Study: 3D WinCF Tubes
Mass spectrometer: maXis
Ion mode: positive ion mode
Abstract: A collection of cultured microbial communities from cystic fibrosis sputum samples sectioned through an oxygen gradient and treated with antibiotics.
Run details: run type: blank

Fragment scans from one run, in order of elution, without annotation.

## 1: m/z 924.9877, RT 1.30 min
	563.955 → 65
	671.973 → 62
	698.011 → 54
	707.385 → 65
	821.892 → 59
	919.179 → 58
	922.008 → 999
	922.134 → 95
	923.018 → 302
	923.112 → 61

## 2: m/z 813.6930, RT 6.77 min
	73.089 → 111
	98.982 → 122
	184.073 → 999
	185.076 → 104
	208.000 → 261
	245.232 → 118
	386.287 → 108
	625.125 → 117
	668.974 → 104
	753.466 → 113

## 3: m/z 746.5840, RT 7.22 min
	107.087 → 155
	184.074 → 999
	186.071 → 162
	306.271 → 159
	496.832 → 164
	601.523 → 309
	605.551 → 480
	605.640 → 162
	607.556 → 285
	657.366 → 171

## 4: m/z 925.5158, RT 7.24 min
	135.012 → 188
	204.089 → 152
	206.056 → 143
	337.266 → 413
	338.276 → 211
	420.049 → 148
	793.834 → 152
	922.011 → 999
	923.022 → 317
	923.995 → 171

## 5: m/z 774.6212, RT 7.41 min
	142.951 → 119
	184.074 → 999
	185.074 → 194
	214.994 → 113
	264.282 → 108
	324.050 → 115
	356.841 → 117
	417.996 → 119
	573.904 → 120
	592.549 → 110

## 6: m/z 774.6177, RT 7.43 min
	163.150 → 96
	184.073 → 999
	185.085 → 109
	220.220 → 103
	340.294 → 93
	425.794 → 99
	540.387 → 107
	571.168 → 99
	632.562 → 95
	726.553 → 91

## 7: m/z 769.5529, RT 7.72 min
	164.004 → 185
	184.074 → 999
	185.081 → 190
	276.972 → 164
	338.349 → 150
	356.221 → 164
	627.525 → 214
	628.537 → 166
	711.537 → 159
	769.550 → 207

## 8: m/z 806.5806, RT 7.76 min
	104.057 → 139
	146.984 → 199
	181.097 → 189
	184.073 → 999
	185.080 → 280
	221.138 → 147
	267.263 → 141
	623.528 → 173
	687.997 → 132
	806.582 → 158

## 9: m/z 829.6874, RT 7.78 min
	184.041 → 76
	184.075 → 999
	204.086 → 116
	211.051 → 75
	434.307 → 79
	507.852 → 121
	551.494 → 101
	567.552 → 106
	648.643 → 103
	689.644 → 78

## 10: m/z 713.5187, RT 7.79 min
	109.103 → 140
	121.104 → 135
	137.131 → 137
	184.076 → 193
	239.238 → 240
	306.277 → 180
	572.523 → 163
	575.505 → 999
	576.505 → 307
	670.485 → 126

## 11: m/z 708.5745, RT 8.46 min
	127.129 → 38
	184.075 → 999
	185.076 → 100
	186.081 → 38
	564.507 → 83
	564.540 → 61
	565.538 → 42
	566.544 → 240
	567.554 → 154
	568.546 → 53

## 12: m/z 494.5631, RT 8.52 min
	82.060 → 99
	122.026 → 93
	149.963 → 111
	159.115 → 102
	162.121 → 102
	196.167 → 97
	251.068 → 102
	270.313 → 113
	273.082 → 93
	494.562 → 999

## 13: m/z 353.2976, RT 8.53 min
	82.066 → 167
	125.000 → 219
	135.118 → 127
	159.115 → 138
	184.074 → 999
	185.080 → 301
	205.164 → 136
	236.238 → 125
	264.268 → 405
	265.274 → 136

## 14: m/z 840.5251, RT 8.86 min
	184.075 → 999
	186.076 → 136
	577.518 → 457
	579.532 → 270
	580.573 → 144
	597.334 → 142
	603.495 → 142
	655.560 → 160
	782.565 → 307
	784.570 → 191

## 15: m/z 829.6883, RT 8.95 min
	184.074 → 999
	185.076 → 103
	264.265 → 89
	269.053 → 60
	566.547 → 60
	630.618 → 162
	631.628 → 50
	644.521 → 57
	648.626 → 63
	689.635 → 78

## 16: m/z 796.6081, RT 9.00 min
	86.097 → 208
	146.983 → 243
	184.073 → 999
	185.078 → 179
	455.334 → 150
	508.545 → 172
	607.550 → 205
	651.530 → 272
	741.541 → 160
	794.623 → 196

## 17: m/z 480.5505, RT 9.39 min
	95.085 → 134
	127.145 → 129
	240.268 → 168
	248.104 → 127
	254.180 → 136
	272.153 → 138
	305.139 → 129
	380.393 → 131
	450.195 → 148
	480.549 → 999

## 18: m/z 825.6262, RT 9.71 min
	184.074 → 999
	184.103 → 197
	264.269 → 361
	305.981 → 581
	564.530 → 216
	566.549 → 209
	756.544 → 204
	757.562 → 307
	764.570 → 265
	825.626 → 230

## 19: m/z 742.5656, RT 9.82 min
	164.010 → 200
	184.074 → 999
	599.500 → 270
	601.518 → 207
	603.535 → 723
	604.535 → 154
	605.549 → 456
	725.558 → 140
	740.527 → 168
	742.575 → 222

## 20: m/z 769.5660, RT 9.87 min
	184.074 → 999
	341.302 → 115
	627.529 → 139
	628.537 → 184
	629.549 → 138
	631.559 → 100
	756.533 → 119
	758.570 → 115
	766.516 → 122
	769.577 → 236

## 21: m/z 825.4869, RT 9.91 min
	184.073 → 999
	185.086 → 123
	257.188 → 123
	264.268 → 150
	305.979 → 278
	569.377 → 164
	754.528 → 130
	822.634 → 181
	823.642 → 259
	825.495 → 141

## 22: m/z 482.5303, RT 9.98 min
	226.256 → 126
	228.271 → 117
	242.290 → 122
	254.287 → 264
	324.357 → 117
	339.198 → 120
	341.240 → 120
	464.522 → 134
	480.552 → 970
	482.528 → 999

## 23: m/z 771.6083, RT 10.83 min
	184.076 → 463
	515.357 → 202
	579.519 → 182
	600.507 → 187
	605.547 → 254
	626.523 → 209
	628.548 → 189
	641.502 → 358
	769.593 → 287
	771.611 → 999

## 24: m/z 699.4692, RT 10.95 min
	121.119 → 154
	131.066 → 165
	184.075 → 999
	184.108 → 165
	193.117 → 168
	309.281 → 198
	407.310 → 163
	522.618 → 145
	582.597 → 149
	641.511 → 204

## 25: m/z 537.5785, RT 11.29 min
	213.234 → 260
	252.267 → 216
	281.290 → 301
	282.280 → 999
	282.317 → 326
	283.283 → 222
	299.300 → 298
	492.552 → 382
	534.593 → 222
	537.584 → 385

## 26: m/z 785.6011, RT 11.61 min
	134.016 → 67
	146.983 → 156
	150.139 → 68
	184.075 → 999
	260.954 → 67
	598.491 → 117
	599.494 → 108
	601.500 → 88
	783.575 → 78
	783.722 → 68

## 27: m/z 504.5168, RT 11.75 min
	84.082 → 431
	156.984 → 431
	162.053 → 400
	211.187 → 418
	228.232 → 393
	231.996 → 450
	256.263 → 543
	256.302 → 418
	284.297 → 443
	504.515 → 999

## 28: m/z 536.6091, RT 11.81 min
	153.070 → 149
	213.112 → 140
	252.877 → 155
	282.281 → 429
	284.292 → 264
	330.197 → 136
	464.530 → 138
	533.546 → 142
	534.596 → 206
	536.611 → 999

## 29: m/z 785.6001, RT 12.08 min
	146.981 → 166
	184.074 → 999
	185.078 → 138
	441.227 → 115
	578.534 → 133
	600.499 → 118
	724.577 → 123
	781.547 → 147
	782.571 → 192
	783.567 → 130

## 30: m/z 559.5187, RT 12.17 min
	216.921 → 304
	223.961 → 210
	242.987 → 194
	250.138 → 197
	284.318 → 194
	296.298 → 181
	347.223 → 184
	556.581 → 184
	557.596 → 230
	559.519 → 999

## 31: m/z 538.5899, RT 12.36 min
	254.284 → 149
	264.268 → 149
	282.274 → 366
	283.290 → 145
	284.301 → 174
	296.325 → 165
	299.307 → 181
	492.540 → 156
	536.610 → 999
	538.596 → 292

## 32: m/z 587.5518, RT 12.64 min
	168.044 → 143
	195.970 → 129
	216.925 → 138
	220.887 → 145
	255.286 → 138
	365.136 → 136
	456.244 → 131
	459.340 → 131
	552.277 → 136
	587.547 → 999

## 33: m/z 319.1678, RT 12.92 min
	97.964 → 114
	157.076 → 119
	175.129 → 114
	196.065 → 148
	213.114 → 427
	237.114 → 224
	262.112 → 128
	278.145 → 134
	280.158 → 125
	319.169 → 999

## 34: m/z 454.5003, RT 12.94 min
	89.999 → 141
	184.985 → 135
	226.255 → 248
	230.246 → 141
	230.291 → 135
	255.286 → 137
	258.283 → 206
	286.183 → 153
	436.494 → 387
	454.503 → 999
